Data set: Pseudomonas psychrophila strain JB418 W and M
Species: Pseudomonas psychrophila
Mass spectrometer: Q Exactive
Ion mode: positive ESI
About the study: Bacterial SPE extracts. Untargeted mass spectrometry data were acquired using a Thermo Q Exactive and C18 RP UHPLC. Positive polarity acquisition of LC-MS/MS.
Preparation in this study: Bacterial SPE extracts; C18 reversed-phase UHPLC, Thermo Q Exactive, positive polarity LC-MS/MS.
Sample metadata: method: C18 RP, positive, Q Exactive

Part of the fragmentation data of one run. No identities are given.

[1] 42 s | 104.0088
(56.0501; 57), (58.0657; 47), (60.9870; 128), (61.0112; 125), (78.9974; 213), (84.9599; 72), (97.0078; 999), (99.0034; 90)

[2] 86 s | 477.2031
(84.9599; 473), (253.0861; 38), (271.0963; 173), (281.0814; 109), (289.1083; 82), (299.0917; 999), (300.0952; 65), (317.1020; 335)

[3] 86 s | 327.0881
(125.1198; 90), (126.8312; 78), (149.0127; 213), (226.0040; 999), (244.0149; 151), (304.0702; 113)

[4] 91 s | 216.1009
(54.3575; 49), (56.1240; 55), (56.6802; 52), (70.2314; 57), (106.3151; 73), (144.0808; 201), (157.0263; 999), (171.3368; 61), (181.2910; 64), (216.0979; 155)

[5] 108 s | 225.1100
(65.0090; 50), (77.0205; 49), (78.9845; 53), (90.9769; 999), (126.1457; 54), (144.1026; 136), (203.9384; 177), (208.9448; 98), (225.1107; 74)

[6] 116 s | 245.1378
(55.0075; 21), (85.0287; 168), (85.9867; 29), (91.8694; 63), (136.9872; 27), (173.8383; 24), (181.0974; 61), (183.8490; 26), (199.1233; 38), (227.1183; 267), (245.1363; 999)

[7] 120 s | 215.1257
(61.0894; 52), (84.9601; 185), (103.9269; 46), (114.1525; 51), (144.0335; 49), (147.8828; 54), (157.0262; 284), (158.9284; 114), (176.9390; 168), (204.9335; 53), (215.1258; 999)

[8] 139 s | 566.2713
(86.0965; 112), (144.0648; 57), (234.0848; 176), (251.1123; 71), (355.1819; 74), (388.0471; 62), (420.1255; 76), (424.2005; 112), (493.1892; 65), (522.1410; 77), (566.2748; 999)

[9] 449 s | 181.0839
(56.9654; 116), (57.9354; 52), (77.8981; 34), (97.9914; 59), (98.9616; 95), (116.0022; 41), (116.9120; 31), (116.9722; 999), (121.0041; 34), (123.0422; 201), (123.0809; 67), (139.9883; 283), (140.0683; 92), (148.9619; 47), (181.0843; 128)

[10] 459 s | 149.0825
(55.9142; 51), (67.0374; 50), (67.9353; 89), (105.0337; 67), (121.0287; 109), (121.0760; 61), (122.0718; 59), (126.9714; 76), (140.9514; 103), (149.0819; 999)

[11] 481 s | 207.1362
(52.9158; 41), (80.9482; 79), (83.0981; 41), (84.9600; 181), (115.9642; 999), (133.9747; 333), (143.9973; 77), (148.0876; 83), (149.0601; 50), (165.1143; 84), (165.9913; 68), (184.0015; 118), (207.1374; 77)

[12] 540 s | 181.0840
(57.9353; 84), (90.1232; 31), (98.9618; 52), (113.9637; 42), (116.9721; 999), (123.0423; 112), (139.9880; 284), (148.9622; 42), (181.0847; 56)

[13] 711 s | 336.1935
(64.9779; 999), (96.9183; 55), (124.0871; 120), (149.0714; 98), (189.1138; 64), (200.9527; 133), (213.1140; 500), (218.8675; 95), (225.0377; 74), (254.1411; 96), (278.1400; 61), (295.1685; 73), (308.8988; 83), (336.1931; 761)

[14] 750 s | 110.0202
(68.9432; 35), (69.9343; 32), (72.9375; 52), (77.9991; 186), (87.0043; 999), (88.0045; 31), (90.9478; 36), (96.0095; 78)
